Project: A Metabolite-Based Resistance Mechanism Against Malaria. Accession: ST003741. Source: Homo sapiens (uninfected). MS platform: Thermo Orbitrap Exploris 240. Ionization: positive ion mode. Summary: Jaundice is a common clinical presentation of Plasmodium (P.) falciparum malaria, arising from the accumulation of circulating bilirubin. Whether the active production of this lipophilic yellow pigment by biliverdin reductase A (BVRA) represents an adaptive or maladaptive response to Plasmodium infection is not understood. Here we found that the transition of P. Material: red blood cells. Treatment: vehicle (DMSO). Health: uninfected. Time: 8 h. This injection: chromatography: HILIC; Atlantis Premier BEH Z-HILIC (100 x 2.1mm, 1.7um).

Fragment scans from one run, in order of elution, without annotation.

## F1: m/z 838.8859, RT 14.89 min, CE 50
110.0714 <100>; 120.0813 <50>; 129.1025 <28>; 625.7804 <24>

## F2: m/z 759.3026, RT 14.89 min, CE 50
678.3497 <81>; 735.1667 <100>

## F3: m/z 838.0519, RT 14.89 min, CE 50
110.0715 <100>; 336.9599 <60>; 693.3704 <54>; 710.1741 <60>

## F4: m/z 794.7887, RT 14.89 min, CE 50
422.4087 <100>; 524.1143 <88>

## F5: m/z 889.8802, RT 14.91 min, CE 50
484.2910 <61>; 609.9787 <57>; 654.3564 <100>

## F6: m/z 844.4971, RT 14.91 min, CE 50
654.3465 <100>

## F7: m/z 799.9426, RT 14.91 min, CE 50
784.3571 <100>

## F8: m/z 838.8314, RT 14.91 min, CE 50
110.0712 <100>; 120.0816 <63>; 129.1016 <41>; 396.2411 <49>; 402.9807 <35>

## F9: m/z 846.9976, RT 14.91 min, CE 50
707.7260 <98>; 760.1412 <100>

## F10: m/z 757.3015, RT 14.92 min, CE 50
467.1833 <52>; 654.3621 <100>; 655.3619 <53>; 754.9537 <77>

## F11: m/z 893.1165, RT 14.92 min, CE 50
592.6783 <100>; 767.4468 <88>

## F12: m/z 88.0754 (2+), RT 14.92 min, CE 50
43.0178 <22>; 43.0542 <12>; 65.2492 <8>; 70.0650 <58>; 74.0933 <8>; 76.4875 <8>; 77.3622 <9>; 82.0711 <9>; 82.9118 <9>; 88.0756 <100>; 111.5117 <10>

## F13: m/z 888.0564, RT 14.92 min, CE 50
110.0713 <100>; 129.1022 <53>; 244.1732 <32>; 736.3225 <41>

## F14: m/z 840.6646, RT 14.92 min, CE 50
467.1846 <31>; 476.2584 <41>; 553.3137 <66>; 554.2885 <40>; 593.3347 <35>; 626.1610 <27>; 636.8450 <37>; 637.3370 <29>; 654.3568 <100>; 708.3765 <42>; 749.4509 <42>; 767.4474 <88>; 772.4254 <46>; 821.4661 <32>

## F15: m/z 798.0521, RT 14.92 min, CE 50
420.3621 <77>; 433.9353 <73>; 451.0010 <79>; 452.8596 <79>; 459.6647 <100>; 474.4561 <80>; 494.0979 <79>; 534.5953 <72>; 540.2452 <86>; 564.3719 <75>; 572.1870 <82>; 580.7065 <77>; 597.1223 <86>; 598.5835 <94>; 602.0408 <99>; 640.6011 <74>; 643.1306 <95>; 697.4557 <92>; 727.2694 <81>; 752.8311 <89>

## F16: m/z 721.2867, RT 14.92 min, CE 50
1005.3409 <73>; 1335.0107 <82>; 1356.9905 <90>; 5393.1416 <100>

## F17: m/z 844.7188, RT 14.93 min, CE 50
654.3481 <94>; 822.8803 <100>

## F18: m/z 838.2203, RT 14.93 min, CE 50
96.9463 <54>; 110.0714 <100>; 136.8208 <53>; 186.0807 <62>; 347.7452 <76>; 751.6071 <65>

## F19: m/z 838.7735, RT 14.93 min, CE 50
110.0716 <100>; 120.0817 <42>; 129.1024 <35>; 436.4118 <31>

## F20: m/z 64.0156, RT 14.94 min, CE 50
41.3229 <88>; 45.7037 <73>; 53.2609 <100>

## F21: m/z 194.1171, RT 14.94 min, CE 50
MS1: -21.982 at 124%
58.0652 <36>; 107.0492 <33>; 135.0440 <100>; 184.9765 <15>; 194.1185 <44>

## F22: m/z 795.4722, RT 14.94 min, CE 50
262.7390 <100>; 288.3245 <77>; 330.9906 <80>; 457.1605 <97>

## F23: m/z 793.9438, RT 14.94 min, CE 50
84.4258 <75>; 201.6591 <86>; 228.4121 <100>; 228.4383 <86>; 240.3497 <83>; 246.2446 <76>; 272.1663 <81>; 421.4069 <82>

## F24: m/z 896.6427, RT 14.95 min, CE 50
466.0924 <78>; 499.6633 <88>; 509.1334 <68>; 629.3005 <100>; 652.3370 <92>; 679.4255 <74>; 725.2868 <82>; 755.9284 <81>; 856.4623 <87>; 867.3405 <88>

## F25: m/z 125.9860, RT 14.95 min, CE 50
41.2297 <66>; 64.1510 <60>; 72.1751 <70>; 84.9600 <73>; 108.0443 <100>

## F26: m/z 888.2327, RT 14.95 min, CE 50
110.0714 <100>; 120.0801 <34>; 129.1033 <44>; 477.2226 <27>; 572.9829 <33>

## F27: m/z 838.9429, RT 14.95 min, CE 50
91.9362 <28>; 110.0713 <100>; 120.0797 <28>; 129.1017 <44>; 622.0563 <32>; 739.8451 <38>

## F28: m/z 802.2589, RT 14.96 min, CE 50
524.2769 <100>

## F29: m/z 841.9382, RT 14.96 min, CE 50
423.1902 <31>; 441.1906 <42>; 467.1903 <45>; 502.2010 <30>; 654.3588 <100>; 655.3652 <58>; 706.3934 <37>; 708.3578 <41>; 724.3531 <40>; 749.4327 <48>; 767.4447 <96>; 768.4472 <51>; 772.4215 <36>; 775.4371 <36>; 791.4432 <41>; 807.4203 <41>; 813.4405 <58>

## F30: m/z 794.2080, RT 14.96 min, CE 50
110.0711 <93>; 145.9617 <86>; 480.7671 <98>; 523.7829 <100>
